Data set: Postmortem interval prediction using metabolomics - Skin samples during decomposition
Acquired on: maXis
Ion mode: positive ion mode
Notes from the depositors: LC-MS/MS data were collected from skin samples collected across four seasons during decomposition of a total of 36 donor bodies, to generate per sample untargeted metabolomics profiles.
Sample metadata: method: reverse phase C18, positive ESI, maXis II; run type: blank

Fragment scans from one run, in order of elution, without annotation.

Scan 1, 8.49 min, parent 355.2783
strong (>30%): 355.284
medium (5-30%): 253.235

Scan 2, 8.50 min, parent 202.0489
strong (>30%): 202.050
medium (5-30%): 169.944

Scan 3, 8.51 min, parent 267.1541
strong (>30%): 250.137 265.251

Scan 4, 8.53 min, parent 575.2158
strong (>30%): 337.100 365.146 261.110 338.109 366.152
medium (5-30%): 262.101 233.074 93.059 180.142 366.087 486.353 262.122 336.977 263.125 559.525 95.084 366.117 368.146 267.146 280.211 198.187 233.154 367.159 207.104 261.867 265.135 339.097 223.093

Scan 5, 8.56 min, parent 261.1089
strong (>30%): 261.110
weak (<5%): 207.747

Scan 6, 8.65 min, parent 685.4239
strong (>30%): 685.432
medium (5-30%): 175.134 233.185 166.115 117.091 599.434 365.140 251.188
weak (<5%): 627.468 309.217 97.062 175.109 101.078 505.367 337.085 682.492 349.267 390.237 191.172 291.188 441.116 367.139 99.084 115.091 215.075 497.267 366.130 181.163

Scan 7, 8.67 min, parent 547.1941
strong (>30%): 337.100
medium (5-30%): 192.139 395.004 336.988 294.290

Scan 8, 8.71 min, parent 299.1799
strong (>30%): 299.183
medium (5-30%): 237.163 287.817 262.227 269.120 183.088
weak (<5%): 184.001

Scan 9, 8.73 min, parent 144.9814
strong (>30%): 144.981 121.967
medium (5-30%): 121.949 122.964 103.956 123.934

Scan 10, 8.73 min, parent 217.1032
strong (>30%): 217.104
weak (<5%): 119.150

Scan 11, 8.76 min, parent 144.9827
strong (>30%): 144.980 121.968
medium (5-30%): 121.935

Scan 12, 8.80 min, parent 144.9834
strong (>30%): 121.961
medium (5-30%): 131.963 103.955

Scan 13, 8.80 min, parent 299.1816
strong (>30%): 299.185
medium (5-30%): 81.076 253.072

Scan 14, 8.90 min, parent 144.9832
strong (>30%): 144.979 121.966 121.942
medium (5-30%): 131.959 123.966 131.937
weak (<5%): 122.871

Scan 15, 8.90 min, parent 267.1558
strong (>30%): 267.154
medium (5-30%): 191.105 99.046
weak (<5%): 98.939

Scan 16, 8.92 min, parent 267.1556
strong (>30%): 267.155
medium (5-30%): 265.148 121.106 187.103

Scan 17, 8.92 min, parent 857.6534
strong (>30%): 857.662
medium (5-30%): 283.244
weak (<5%): 337.105 678.643 159.145 284.270 311.231 385.252 554.852 307.110 116.079 87.039 157.133 853.730 392.169 205.140 223.130 375.213 189.150 337.061 590.406 233.145 262.241 283.198 475.001 390.278 175.129 483.367

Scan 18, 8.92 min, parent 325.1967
strong (>30%): 325.195
medium (5-30%): 323.201 282.160

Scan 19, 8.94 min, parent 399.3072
strong (>30%): 399.310 95.091
medium (5-30%): 299.150 306.214 397.386 161.120 261.937 271.249
weak (<5%): 397.794

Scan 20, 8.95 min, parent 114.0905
strong (>30%): 114.090
medium (5-30%): 114.069
weak (<5%): 114.279

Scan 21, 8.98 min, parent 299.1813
strong (>30%): 299.184
medium (5-30%): 121.104 263.237 90.980 257.258 123.117 193.074 280.213 279.247 256.933
weak (<5%): 279.216

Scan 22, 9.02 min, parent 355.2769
strong (>30%): 355.278
medium (5-30%): 133.090 279.207 227.947

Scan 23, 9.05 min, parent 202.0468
strong (>30%): 202.047
medium (5-30%): 201.070 202.005 202.141

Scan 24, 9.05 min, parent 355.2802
strong (>30%): 355.279
medium (5-30%): 259.081 288.730 353.270 225.046
weak (<5%): 335.215

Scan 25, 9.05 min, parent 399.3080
strong (>30%): 399.309 397.373
medium (5-30%): 337.340 162.144 85.103 105.033 199.966 107.079 179.173 135.124 233.228 337.025 381.192 261.075 341.211 203.171 175.144 337.110 229.203 261.276 234.201 248.290
weak (<5%): 271.231

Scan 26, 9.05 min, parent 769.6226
strong (>30%): 769.615
medium (5-30%): 195.006 194.987
weak (<5%): 117.097 766.661 513.352 233.186 575.473 291.209 194.917 284.264 283.274 244.115 256.149 233.150 337.113 273.159 424.355 766.611 681.517 680.385 98.104 601.514 576.510 505.314 133.087 737.682 330.196

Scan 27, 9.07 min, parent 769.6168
strong (>30%): 769.609
medium (5-30%): 195.009 766.624 175.125 117.092
weak (<5%): 483.348 766.665 445.275 767.611 283.261 468.374 282.184 309.242 601.523 195.143 157.123 284.268 196.012 389.251 233.176 588.394 765.555 766.395 767.556 355.172 100.079 194.977 405.261

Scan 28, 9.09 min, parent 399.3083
strong (>30%): 399.308 397.390
medium (5-30%): 159.124 195.158 243.206 175.060 253.191 173.081 233.058 275.228 339.110 222.083 111.115 105.031 111.053 397.351 299.270 261.088 288.087 337.038 339.354 342.400
weak (<5%): 203.200

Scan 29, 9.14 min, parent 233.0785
strong (>30%): 233.078
medium (5-30%): 134.001
weak (<5%): 216.105 222.255 191.129

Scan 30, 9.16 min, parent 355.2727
strong (>30%): 276.882 209.825 353.066 338.322

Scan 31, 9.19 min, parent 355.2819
strong (>30%): 355.279
medium (5-30%): 163.151 310.298 332.288 353.249

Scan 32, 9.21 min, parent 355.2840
strong (>30%): 277.200 337.288 181.116

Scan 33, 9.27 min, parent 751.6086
strong (>30%): 175.128 284.261 749.608 749.668 748.664 321.246 409.396 297.280 747.581 283.252 713.831 285.154 311.257 312.265 310.228 236.146 100.058 339.175 496.357 443.301 549.329 411.156 471.342 298.289 265.213 493.402 229.180
medium (5-30%): 173.111

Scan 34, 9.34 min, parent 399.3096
strong (>30%): 399.308
medium (5-30%): 203.179 147.104 397.387 282.124 261.248 329.702
weak (<5%): 397.414

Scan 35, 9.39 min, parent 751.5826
strong (>30%): 309.277 283.268 311.282 748.633 97.102 136.124 711.953 749.585 543.859 738.501 115.071 91.069 284.265 365.046
medium (5-30%): 183.185 173.161 209.153 437.165 467.920 221.152 221.231 137.059 284.246 311.917 577.417 164.112 117.075 272.929

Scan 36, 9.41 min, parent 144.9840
strong (>30%): 121.967 144.987

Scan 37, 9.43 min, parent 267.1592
strong (>30%): 267.156
medium (5-30%): 213.119 173.139 251.108 263.870

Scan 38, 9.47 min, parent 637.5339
strong (>30%): 637.539
medium (5-30%): 635.513 325.209
weak (<5%): 365.060 322.169 635.616 284.239 324.004 244.171 283.225 293.148 634.415 382.287 321.081 327.213 337.098 117.089 325.140 617.648 580.776 634.252 478.375 635.735 575.126 338.079 487.070 337.071 514.504

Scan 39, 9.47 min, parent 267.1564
strong (>30%): 267.153
medium (5-30%): 177.127

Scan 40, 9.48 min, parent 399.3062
strong (>30%): 399.309
medium (5-30%): 269.227 184.885 338.123 162.143 337.113 233.074 277.150 315.116

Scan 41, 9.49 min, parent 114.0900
strong (>30%): 114.090
medium (5-30%): 114.031

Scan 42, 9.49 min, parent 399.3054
strong (>30%): 107.089 93.069 191.188 397.301 397.356 337.096
medium (5-30%): 199.072

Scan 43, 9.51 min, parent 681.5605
strong (>30%): 681.559 365.133
medium (5-30%): 337.100 366.138 338.106
weak (<5%): 284.261 367.140 309.276 679.564

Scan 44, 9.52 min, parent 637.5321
strong (>30%): 637.536
medium (5-30%): 635.539
weak (<5%): 325.202 337.001 339.264 283.250 634.613 356.296 117.090 133.083 613.006 323.158 618.263 323.186 177.110 309.233 329.335 338.091 634.575 634.515 285.210 283.277 367.213 456.216 410.315 162.196 354.335 381.295

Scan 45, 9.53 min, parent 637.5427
strong (>30%): 637.535
weak (<5%): 635.380 634.547 239.160 635.741 325.197 635.542 229.141 469.027 230.202 325.176 157.124 619.597 634.647 635.571 291.215 389.260 627.412 635.457 634.405 470.891 440.696 629.732 354.171 603.541

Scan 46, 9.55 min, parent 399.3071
strong (>30%): 399.313 397.361
medium (5-30%): 393.171 397.290 340.099 158.975 337.092 176.102 343.771

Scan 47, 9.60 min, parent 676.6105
strong (>30%): 365.135 283.265 337.105 676.610
medium (5-30%): 366.129 284.271 285.267
weak (<5%): 284.207 338.110 365.034 551.313

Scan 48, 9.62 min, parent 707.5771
strong (>30%): 707.574 365.135
medium (5-30%): 366.139
weak (<5%): 311.286 310.280 284.272 309.269 367.141 704.602 337.092 705.615 312.285 705.550 241.160 239.153 395.070

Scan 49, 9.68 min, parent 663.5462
strong (>30%): 663.549
medium (5-30%): 351.091 337.091 189.159 283.256
weak (<5%): 661.495 348.165 195.125 170.027 267.094 285.279 191.181 255.209 259.203 311.298 284.241 647.625 283.277 384.387 498.499 351.218 445.284 495.288 607.393 310.277 361.247 177.160 477.375

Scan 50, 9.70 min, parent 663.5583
strong (>30%): 663.553
medium (5-30%): 283.259 355.283
weak (<5%): 284.265 439.144 408.372 238.157 409.001 628.561 366.144 379.158 660.603 277.180 398.298 309.266 288.207 353.034 406.375 310.279 493.203 337.108 283.219 311.294 301.236 543.955 622.606 313.284 285.266

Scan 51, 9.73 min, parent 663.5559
strong (>30%): 663.556
medium (5-30%): 284.260
weak (<5%): 365.132 283.269 287.245 366.121 262.252 283.234 310.275 252.209 310.239 496.270 229.191 622.028 661.536 132.985 661.612 661.635 152.114 271.268 517.250 607.397 337.076 367.120 133.086 343.185 661.218 337.174
